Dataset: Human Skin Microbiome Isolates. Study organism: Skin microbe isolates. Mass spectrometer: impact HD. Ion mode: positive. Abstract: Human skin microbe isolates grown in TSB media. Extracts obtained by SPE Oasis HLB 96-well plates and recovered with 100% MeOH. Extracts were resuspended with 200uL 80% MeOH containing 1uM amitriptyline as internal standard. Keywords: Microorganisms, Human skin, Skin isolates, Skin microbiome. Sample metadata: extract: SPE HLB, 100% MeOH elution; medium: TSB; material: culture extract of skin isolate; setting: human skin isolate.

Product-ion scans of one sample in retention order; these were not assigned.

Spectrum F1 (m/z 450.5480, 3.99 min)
<pre>
112.9633=269
130.9767=999
148.9886=659
167.0006=566
187.0100=392
191.0012=221
205.0196=619
223.0313=801
240.9625=193
377.0112=197
</pre>

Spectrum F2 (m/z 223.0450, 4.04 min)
<pre>
151.0040=80
169.0142=62
190.9820=585
191.9837=78
196.9570=105
207.0141=496
208.0150=124
208.9942=999
209.9959=120
210.9890=84
</pre>

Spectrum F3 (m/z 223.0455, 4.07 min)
<pre>
98.9485=98
130.9759=143
151.0010=107
169.0148=182
190.9817=748
191.9836=154
207.0140=501
208.0153=124
208.9945=999
209.9954=230
</pre>

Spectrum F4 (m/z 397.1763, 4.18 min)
<pre>
98.9464=29
110.0443=24
130.9758=96
148.9899=63
207.1079=23
311.1399=29
393.9636=35
397.1758=999
</pre>

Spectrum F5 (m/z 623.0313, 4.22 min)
<pre>
331.9450=145
393.9638=255
413.9710=164
415.9667=134
455.9828=232
475.9901=250
477.9857=385
540.0043=999
558.0160=334
623.0314=947
</pre>

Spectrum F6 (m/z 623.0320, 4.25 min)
<pre>
331.9449=152
393.9640=267
413.9712=164
415.9663=153
455.9826=226
475.9903=225
477.9856=397
540.0042=999
558.0153=342
623.0319=933
</pre>

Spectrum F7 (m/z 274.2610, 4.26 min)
<pre>
70.0327=36
71.0531=38
88.0449=79
106.0576=111
148.9921=36
204.0806=35
212.2198=36
230.2317=41
256.2502=215
274.2618=999
</pre>

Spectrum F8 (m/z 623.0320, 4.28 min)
<pre>
331.9442=131
393.9643=255
413.9712=159
415.9658=149
455.9835=208
475.9887=224
477.9852=394
540.0038=996
558.0150=330
623.0319=999
</pre>

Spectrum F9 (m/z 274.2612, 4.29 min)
<pre>
88.0450=77
91.0229=65
98.9459=67
102.0638=60
106.0587=49
117.0429=45
230.2324=57
256.2501=181
257.2544=41
274.2609=999
</pre>

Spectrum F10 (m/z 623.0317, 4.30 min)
<pre>
331.9434=148
393.9634=285
413.9709=172
415.9663=146
455.9828=228
475.9897=267
477.9851=392
540.0036=999
558.0148=331
623.0309=922
</pre>

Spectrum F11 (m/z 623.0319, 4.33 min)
<pre>
331.9436=128
393.9647=267
413.9715=169
415.9655=145
455.9836=209
475.9900=240
477.9855=395
540.0042=955
558.0148=318
623.0320=999
</pre>

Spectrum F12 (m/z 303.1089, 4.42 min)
<pre>
105.0417=202
109.0380=63
133.0410=364
148.9866=111
151.0518=176
161.0759=221
179.0867=999
180.0873=103
181.0292=49
256.2483=50
</pre>

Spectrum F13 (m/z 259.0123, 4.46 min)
<pre>
98.9465=555
107.0211=61
112.9640=252
116.9591=373
118.9718=52
130.9771=999
134.9726=132
148.9891=632
166.9563=120
167.0025=284
</pre>

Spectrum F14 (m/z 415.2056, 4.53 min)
<pre>
91.0237=44
107.0587=122
119.0594=999
120.0631=129
135.0564=165
</pre>

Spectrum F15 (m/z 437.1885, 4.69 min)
<pre>
148.9905=54
191.0123=34
277.1344=38
303.1089=151
435.2292=40
437.1877=999
</pre>

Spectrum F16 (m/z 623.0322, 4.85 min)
<pre>
331.9440=146
393.9640=264
413.9710=180
415.9668=150
455.9831=208
475.9896=249
477.9857=397
540.0038=999
558.0154=349
623.0312=971
</pre>

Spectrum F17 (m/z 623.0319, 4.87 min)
<pre>
331.9445=124
393.9631=245
413.9705=148
415.9663=143
455.9832=195
475.9891=240
477.9851=381
540.0038=999
558.0143=306
623.0316=972
</pre>

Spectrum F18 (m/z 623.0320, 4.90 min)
<pre>
331.9442=134
393.9640=257
413.9702=147
415.9658=156
455.9832=207
475.9893=229
477.9861=386
540.0039=999
558.0154=331
623.0319=959
</pre>

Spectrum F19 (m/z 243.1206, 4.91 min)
<pre>
70.0319=111
98.0320=99
98.9465=999
103.0249=94
116.9594=289
120.0545=327
134.9718=207
154.0508=273
172.0929=86
243.1199=99
</pre>

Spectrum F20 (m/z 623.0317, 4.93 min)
<pre>
331.9447=126
393.9638=255
413.9696=152
415.9675=140
455.9827=216
475.9907=227
477.9851=384
540.0039=999
558.0153=334
623.0317=985
</pre>

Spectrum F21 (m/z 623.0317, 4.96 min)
<pre>
331.9443=159
393.9643=279
413.9707=175
415.9669=151
455.9840=213
475.9901=256
477.9851=420
540.0038=999
558.0153=342
623.0315=910
</pre>

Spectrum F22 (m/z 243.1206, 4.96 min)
<pre>
98.0309=97
98.9471=999
102.9389=58
103.0261=54
116.9594=318
120.0542=283
134.9715=106
154.0501=253
</pre>

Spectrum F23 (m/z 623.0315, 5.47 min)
<pre>
331.9452=121
393.9638=257
413.9704=161
415.9654=141
455.9828=196
475.9897=242
477.9856=364
540.0043=999
558.0157=337
623.0314=919
</pre>

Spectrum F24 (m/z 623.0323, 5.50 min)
<pre>
331.9448=145
393.9633=233
413.9706=171
415.9664=149
455.9830=213
475.9890=240
477.9847=388
540.0041=999
558.0159=315
623.0317=970
</pre>

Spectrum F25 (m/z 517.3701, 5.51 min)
<pre>
130.9778=17
514.8115=24
517.3698=999
</pre>

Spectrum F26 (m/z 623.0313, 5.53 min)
<pre>
331.9441=143
393.9639=245
413.9712=145
415.9664=144
455.9830=197
475.9896=251
477.9852=388
540.0041=999
558.0150=312
623.0318=923
</pre>

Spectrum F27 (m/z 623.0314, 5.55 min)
<pre>
331.9446=146
393.9634=272
413.9716=162
415.9660=150
455.9833=200
475.9904=241
477.9849=413
540.0037=991
558.0150=340
623.0319=999
</pre>

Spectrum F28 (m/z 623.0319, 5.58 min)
<pre>
331.9443=175
393.9636=262
413.9706=171
415.9666=152
455.9827=218
475.9895=231
477.9863=397
540.0040=999
558.0149=342
623.0322=958
</pre>

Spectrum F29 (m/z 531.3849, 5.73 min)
<pre>
251.0325=40
252.0302=7
307.1003=70
363.1642=102
364.1747=11
419.2235=15
475.3024=7
531.3841=999
</pre>

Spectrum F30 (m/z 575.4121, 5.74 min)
<pre>
109.0736=8
307.1020=13
363.1628=16
511.2231=8
519.2560=113
520.2602=30
535.2164=9
567.2759=29
575.4119=999
</pre>

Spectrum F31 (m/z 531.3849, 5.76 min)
<pre>
251.0325=35
283.2462=9
307.0981=66
308.1065=8
363.1633=103
364.1698=17
419.2260=18
531.3842=999
</pre>

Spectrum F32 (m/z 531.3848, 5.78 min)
<pre>
251.0311=108
252.0424=25
307.0973=130
363.1640=240
364.1709=33
419.2278=35
531.3855=999
</pre>

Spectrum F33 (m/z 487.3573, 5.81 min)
<pre>
228.2138=43
307.0938=47
485.1060=151
487.3586=999
</pre>

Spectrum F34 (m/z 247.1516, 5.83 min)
<pre>
70.0326=56
98.0332=121
107.0355=70
120.0550=265
124.0613=999
148.0660=208
154.0506=151
174.1090=60
189.0924=49
</pre>

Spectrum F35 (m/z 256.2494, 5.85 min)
<pre>
88.0457=82
102.0630=205
116.0817=66
256.2494=999
</pre>

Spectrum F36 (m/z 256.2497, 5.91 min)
<pre>
88.0458=168
102.0639=130
104.9660=76
116.0793=77
135.0918=51
144.1168=62
256.2488=999
</pre>

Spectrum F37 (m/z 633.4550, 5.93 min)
<pre>
519.2581=29
633.4542=999
</pre>

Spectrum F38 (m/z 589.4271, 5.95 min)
<pre>
304.2486=31
327.3311=17
519.2543=240
520.2733=48
521.2650=27
558.0240=27
587.5375=30
589.4265=999
</pre>

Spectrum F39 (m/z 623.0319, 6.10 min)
<pre>
331.9447=148
393.9639=255
413.9705=164
415.9680=145
455.9829=203
475.9897=219
477.9856=406
540.0035=999
558.0150=309
623.0315=905
</pre>

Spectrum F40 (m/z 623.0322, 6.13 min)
<pre>
331.9437=139
393.9641=237
413.9705=150
415.9666=146
455.9824=218
475.9896=248
477.9853=403
540.0042=999
558.0155=322
623.0318=974
</pre>

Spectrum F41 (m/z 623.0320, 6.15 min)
<pre>
331.9439=169
393.9638=260
413.9701=160
415.9667=138
455.9835=234
475.9895=239
477.9854=395
540.0038=999
558.0156=318
623.0314=932
</pre>

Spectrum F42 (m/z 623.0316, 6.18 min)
<pre>
331.9449=136
393.9628=244
413.9713=154
415.9662=139
455.9830=209
475.9907=232
477.9859=372
540.0042=999
558.0161=296
623.0320=951
</pre>

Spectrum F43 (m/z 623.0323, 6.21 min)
<pre>
331.9436=172
393.9637=269
413.9709=162
415.9653=120
455.9826=191
475.9901=241
477.9858=425
540.0043=999
558.0140=316
623.0317=977
</pre>

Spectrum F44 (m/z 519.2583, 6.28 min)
<pre>
184.8702=37
516.3881=91
517.3719=39
519.2604=999
</pre>

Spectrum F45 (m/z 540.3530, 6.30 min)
<pre>
104.9657=65
200.9355=83
256.2510=108
281.2837=44
282.2682=72
284.2821=84
311.2858=112
497.2737=235
498.2735=46
540.3538=999
</pre>

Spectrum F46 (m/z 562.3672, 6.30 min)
<pre>
214.9470=62
282.2695=53
310.2990=66
519.2579=69
559.1289=52
559.4206=95
559.5189=350
560.1289=90
560.5227=129
562.3663=999
</pre>

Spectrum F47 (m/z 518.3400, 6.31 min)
<pre>
172.9597=48
184.8698=78
240.9492=42
515.3845=177
516.3915=82
518.3394=999
</pre>

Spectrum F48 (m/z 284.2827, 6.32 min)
<pre>
81.0384=56
83.0545=55
88.0464=139
93.0421=42
102.0611=43
107.0567=54
111.0532=63
121.0768=61
228.2161=58
284.2826=999
</pre>

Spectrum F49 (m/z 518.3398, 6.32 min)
<pre>
90.9462=52
128.9295=51
172.9601=63
252.8636=44
515.3590=44
515.3906=50
516.3360=46
518.3404=999
</pre>

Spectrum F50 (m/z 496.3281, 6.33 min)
<pre>
437.2425=39
441.2160=50
442.2189=40
496.3263=999
</pre>

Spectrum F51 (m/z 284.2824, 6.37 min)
<pre>
88.0453=128
93.0424=40
97.0357=49
97.0728=71
102.0635=62
109.0756=50
116.0785=44
121.0779=38
284.2821=999
</pre>

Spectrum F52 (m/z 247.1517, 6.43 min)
<pre>
83.0284=45
98.0324=61
107.0333=55
120.0535=124
124.0617=999
148.0634=290
154.0526=47
165.0919=89
</pre>

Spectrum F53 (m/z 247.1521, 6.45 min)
<pre>
107.0332=65
120.0553=69
124.0614=999
125.0647=100
148.0643=251
165.0926=74
</pre>

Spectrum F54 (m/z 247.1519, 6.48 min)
<pre>
83.0288=44
107.0332=151
124.0614=999
125.0659=41
148.0640=247
154.0499=65
</pre>

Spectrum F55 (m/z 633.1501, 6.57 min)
<pre>
64.9445=26
184.8705=36
214.9496=27
252.8611=23
300.0589=23
301.0585=24
329.2320=83
357.0607=31
631.4792=22
633.1495=999
</pre>

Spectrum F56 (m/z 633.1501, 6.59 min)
<pre>
184.8672=39
214.9508=24
225.0426=40
329.2323=268
330.2387=46
355.0611=40
356.0574=37
357.0681=24
359.0624=22
633.1506=999
</pre>

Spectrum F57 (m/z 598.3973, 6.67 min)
<pre>
184.8707=10
311.2836=15
329.2360=10
519.2549=50
532.3592=10
554.3661=11
554.8743=12
595.3530=10
596.5905=18
598.3959=999
</pre>

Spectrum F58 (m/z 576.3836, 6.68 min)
<pre>
104.9635=10
133.0612=12
144.0535=9
184.8712=17
226.8611=8
413.2616=8
441.3186=7
515.4523=7
519.2553=25
576.3839=999
</pre>

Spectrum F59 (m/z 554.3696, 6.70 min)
<pre>
104.9645=8
133.0597=15
184.8680=16
186.9779=11
200.9339=22
214.9513=13
550.6310=13
551.6312=97
552.6349=22
554.3688=999
</pre>

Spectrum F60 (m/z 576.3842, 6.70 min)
<pre>
133.0599=11
184.8699=12
254.9702=11
519.2618=19
520.2659=9
532.8535=12
573.4163=10
573.4486=13
574.4551=9
576.3828=999
</pre>

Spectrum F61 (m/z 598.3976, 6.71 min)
<pre>
184.8709=30
214.9498=18
228.9675=17
312.3102=29
519.2566=81
520.2648=21
532.3588=23
554.3666=26
554.8741=20
598.3964=999
</pre>

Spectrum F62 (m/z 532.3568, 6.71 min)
<pre>
123.0153=9
184.8706=26
216.9056=8
242.8331=9
282.2700=10
307.0994=16
495.2911=15
529.3856=9
529.4263=9
532.3558=999
</pre>

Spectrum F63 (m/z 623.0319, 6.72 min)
<pre>
331.9456=132
393.9641=252
413.9716=171
415.9668=159
455.9825=204
475.9891=266
477.9852=407
540.0042=999
558.0146=310
623.0317=900
</pre>

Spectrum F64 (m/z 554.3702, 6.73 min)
<pre>
89.0294=10
184.8683=14
200.9353=12
240.9522=11
413.2605=19
551.3521=11
551.6307=99
552.3539=12
552.6346=11
554.3702=999
</pre>

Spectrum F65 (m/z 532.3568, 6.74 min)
<pre>
90.9460=8
177.0933=8
184.8710=28
299.2882=13
363.1615=15
377.1818=10
413.2562=8
495.2981=44
529.4084=10
532.3553=999
</pre>

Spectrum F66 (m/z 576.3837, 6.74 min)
<pre>
184.8692=25
413.2610=58
437.1711=17
495.2966=32
510.3458=18
519.2579=26
532.3618=25
532.8461=35
573.5003=21
576.3834=999
</pre>

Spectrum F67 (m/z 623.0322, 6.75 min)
<pre>
331.9432=141
393.9631=295
413.9719=157
415.9656=161
455.9837=227
475.9901=279
477.9857=379
540.0038=999
558.0142=364
623.0313=940
</pre>

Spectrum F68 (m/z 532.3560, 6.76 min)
<pre>
128.9282=28
184.8705=22
266.8822=28
282.2629=22
361.1883=19
363.1661=23
495.2947=128
529.4102=25
530.4322=21
532.3549=999
</pre>

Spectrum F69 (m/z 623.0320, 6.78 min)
<pre>
331.9443=135
393.9638=208
413.9703=137
415.9678=141
455.9818=175
475.9910=220
477.9859=367
540.0032=929
558.0138=327
623.0309=999
</pre>

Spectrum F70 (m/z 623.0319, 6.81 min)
<pre>
331.9454=128
393.9643=232
413.9706=149
415.9682=137
455.9826=199
475.9881=202
477.9858=314
540.0036=976
558.0152=342
623.0311=999
</pre>

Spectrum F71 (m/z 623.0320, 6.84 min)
<pre>
331.9458=109
393.9644=208
413.9706=135
415.9662=102
455.9815=199
475.9900=220
477.9839=344
540.0034=866
558.0153=349
623.0308=999
</pre>

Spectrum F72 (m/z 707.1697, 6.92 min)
<pre>
172.9581=18
184.8705=34
214.9548=30
356.0615=26
357.0610=36
495.2606=36
551.3282=35
607.3893=36
664.4540=23
707.1691=999
</pre>

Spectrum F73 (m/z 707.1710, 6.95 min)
<pre>
214.9532=79
240.9516=67
495.2677=133
496.2707=79
551.3246=166
552.3264=83
607.3892=189
608.3928=80
663.4462=82
707.1692=999
</pre>

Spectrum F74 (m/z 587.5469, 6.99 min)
<pre>
104.9635=48
172.9587=44
184.8691=90
346.7803=28
437.1932=31
519.2612=535
520.2645=149
521.2654=37
558.0165=35
587.5481=999
</pre>

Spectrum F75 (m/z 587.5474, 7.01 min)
<pre>
200.9340=23
214.9500=19
242.8333=24
519.2590=469
520.2630=173
521.2693=20
558.0133=20
587.5475=999
</pre>

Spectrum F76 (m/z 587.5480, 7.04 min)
<pre>
90.9465=22
182.8717=12
184.8695=15
519.2579=240
520.2620=106
521.2641=14
558.0182=21
585.4391=29
585.4932=20
587.5475=999
</pre>

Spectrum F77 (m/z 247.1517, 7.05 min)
<pre>
83.0293=46
107.0321=112
124.0611=999
125.0641=43
148.0644=314
165.0927=95
</pre>

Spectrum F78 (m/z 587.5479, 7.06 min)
<pre>
104.9650=14
172.9558=11
184.8690=52
346.7913=10
519.2574=221
520.2640=99
521.2631=11
585.4389=23
587.5481=999
</pre>

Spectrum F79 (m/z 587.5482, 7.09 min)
<pre>
158.9412=9
176.9921=11
184.8689=23
240.9548=9
519.2585=207
520.2595=75
585.4308=33
585.4729=12
585.5292=9
587.5477=999
</pre>

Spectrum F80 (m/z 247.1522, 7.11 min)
<pre>
83.0293=46
107.0331=105
124.0613=999
125.0641=51
148.0639=287
165.0915=58
</pre>

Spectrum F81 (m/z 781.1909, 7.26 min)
<pre>
90.9450=27
104.9624=26
116.1176=57
184.8699=43
254.9709=30
355.0637=38
519.2584=44
777.5815=29
778.5833=30
781.1906=999
</pre>

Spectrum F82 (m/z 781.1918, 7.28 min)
<pre>
124.0615=26
172.9605=26
184.8701=28
240.9507=42
356.0587=26
357.0553=41
361.0199=27
551.3298=25
779.5675=23
781.1912=999
</pre>

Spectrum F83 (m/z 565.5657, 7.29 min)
<pre>
90.9479=70
184.8691=141
281.2823=124
282.2671=999
283.2681=250
299.2945=184
309.3163=146
310.3003=864
311.3046=155
327.3279=242
</pre>

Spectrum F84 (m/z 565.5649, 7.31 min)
<pre>
172.9599=83
184.8707=86
281.2831=195
282.2685=795
283.2686=170
299.2946=129
309.3173=108
310.2983=999
311.3079=212
327.3261=178
</pre>

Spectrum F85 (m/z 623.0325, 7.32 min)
<pre>
351.9507=124
393.9634=227
413.9720=122
415.9666=183
455.9804=264
475.9894=256
477.9840=433
540.0028=999
558.0148=304
623.0319=832
</pre>

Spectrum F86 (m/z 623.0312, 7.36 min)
<pre>
393.9638=155
413.9696=138
415.9681=164
455.9809=235
475.9896=218
477.9835=446
540.0042=999
541.0083=112
558.0159=338
623.0319=893
</pre>

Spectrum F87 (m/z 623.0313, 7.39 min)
<pre>
331.9461=128
393.9606=293
413.9697=224
415.9646=132
455.9819=225
475.9923=214
477.9859=418
540.0059=898
558.0173=304
623.0304=999
</pre>

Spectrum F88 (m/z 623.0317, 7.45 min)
<pre>
184.8684=106
331.9463=129
393.9656=250
413.9684=116
455.9799=206
475.9870=217
477.9851=422
540.0022=848
558.0174=307
623.0333=999
</pre>

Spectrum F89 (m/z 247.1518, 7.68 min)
<pre>
83.0293=49
107.0337=87
124.0612=999
125.0629=61
148.0644=357
165.0948=122
</pre>

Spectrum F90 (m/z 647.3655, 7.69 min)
<pre>
104.9651=26
172.9598=48
184.8701=28
186.9735=29
214.9510=25
226.9381=24
240.9503=21
645.3527=27
645.4704=21
647.3650=999
</pre>

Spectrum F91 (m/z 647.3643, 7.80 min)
<pre>
158.9403=14
172.9597=24
184.8686=13
186.9763=13
200.9340=12
240.9530=19
608.4178=37
645.4847=12
645.5557=16
647.3647=999
</pre>

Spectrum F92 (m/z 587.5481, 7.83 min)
<pre>
104.9649=38
172.9594=29
519.2601=481
520.2617=193
521.2632=32
585.4542=19
585.5302=34
587.5471=999
</pre>

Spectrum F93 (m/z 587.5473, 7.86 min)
<pre>
104.9655=28
172.9591=34
519.2590=467
520.2632=183
521.2666=22
585.4506=33
585.5274=20
587.5480=999
</pre>

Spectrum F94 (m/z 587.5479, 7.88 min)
<pre>
104.9649=33
172.9569=21
214.9530=24
474.3065=21
519.2582=455
520.2604=142
521.2589=18
585.4473=31
585.5262=26
587.5479=999
</pre>

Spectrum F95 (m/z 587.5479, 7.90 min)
<pre>
90.9460=23
104.9640=34
172.9579=45
176.9922=24
519.2595=560
520.2632=191
521.2645=25
585.4538=34
587.5474=999
</pre>

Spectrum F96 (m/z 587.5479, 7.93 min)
<pre>
104.9653=25
132.9638=22
172.9593=37
196.9743=22
519.2588=529
520.2648=223
521.2639=55
585.4492=45
585.5235=31
587.5480=999
</pre>

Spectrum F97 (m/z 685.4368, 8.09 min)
<pre>
685.4368=999
</pre>

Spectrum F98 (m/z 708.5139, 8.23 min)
<pre>
439.1955=155
495.2615=919
496.2684=449
551.3277=999
552.3317=519
607.3920=905
608.3969=422
609.3974=119
663.4570=705
664.4579=227
</pre>

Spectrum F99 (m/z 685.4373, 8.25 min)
<pre>
683.4222=5
685.4371=999
</pre>

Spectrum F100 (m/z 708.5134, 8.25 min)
<pre>
439.2004=134
495.2624=999
496.2654=282
551.3264=803
552.3295=381
607.3893=761
608.3948=373
609.3898=71
663.4529=495
664.4576=225
</pre>

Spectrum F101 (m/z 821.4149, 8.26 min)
<pre>
685.4374=999
686.4401=457
687.4410=129
</pre>

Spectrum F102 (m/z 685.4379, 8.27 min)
<pre>
685.4379=999
</pre>

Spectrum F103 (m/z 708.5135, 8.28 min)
<pre>
439.1987=216
495.2627=914
496.2658=319
551.3271=999
552.3300=444
607.3902=837
608.3932=383
609.3973=73
663.4557=570
664.4587=317
</pre>

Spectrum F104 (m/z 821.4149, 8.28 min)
<pre>
685.4376=999
686.4407=487
687.4439=108
</pre>

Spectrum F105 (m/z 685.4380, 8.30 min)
<pre>
685.4380=999
</pre>

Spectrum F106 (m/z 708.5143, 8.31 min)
<pre>
439.1967=137
495.2631=923
496.2662=303
551.3270=999
552.3295=370
607.3905=811
608.3942=369
609.3961=76
663.4543=595
664.4579=308
</pre>

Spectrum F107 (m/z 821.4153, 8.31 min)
<pre>
685.4377=999
686.4420=508
687.4456=110
</pre>

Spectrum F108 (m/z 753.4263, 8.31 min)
<pre>
88.0821=100
685.4379=999
686.4414=500
687.4447=111
</pre>

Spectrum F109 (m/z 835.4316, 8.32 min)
<pre>
685.4371=999
686.4417=531
687.4429=105
</pre>

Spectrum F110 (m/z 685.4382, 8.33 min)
<pre>
685.4381=999
</pre>

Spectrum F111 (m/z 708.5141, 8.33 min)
<pre>
439.1998=165
495.2635=948
496.2660=303
551.3268=999
552.3325=376
553.3347=93
607.3919=887
608.3948=372
663.4556=500
664.4576=243
</pre>

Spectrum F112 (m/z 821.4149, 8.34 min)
<pre>
685.4380=999
686.4417=545
687.4432=123
</pre>

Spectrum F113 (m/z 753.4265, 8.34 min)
<pre>
88.0818=97
685.4378=999
686.4407=486
687.4442=116
</pre>

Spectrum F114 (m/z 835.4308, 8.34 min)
<pre>
685.4376=999
686.4410=483
687.4427=107
</pre>

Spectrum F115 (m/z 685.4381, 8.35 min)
<pre>
685.4379=999
</pre>

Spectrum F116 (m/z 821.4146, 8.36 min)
<pre>
685.4371=999
686.4413=520
687.4442=114
</pre>

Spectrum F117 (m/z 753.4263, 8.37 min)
<pre>
88.0817=127
685.4379=999
686.4412=464
687.4429=92
</pre>

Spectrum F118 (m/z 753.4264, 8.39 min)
<pre>
88.0817=78
685.4369=999
686.4409=438
687.4441=104
</pre>
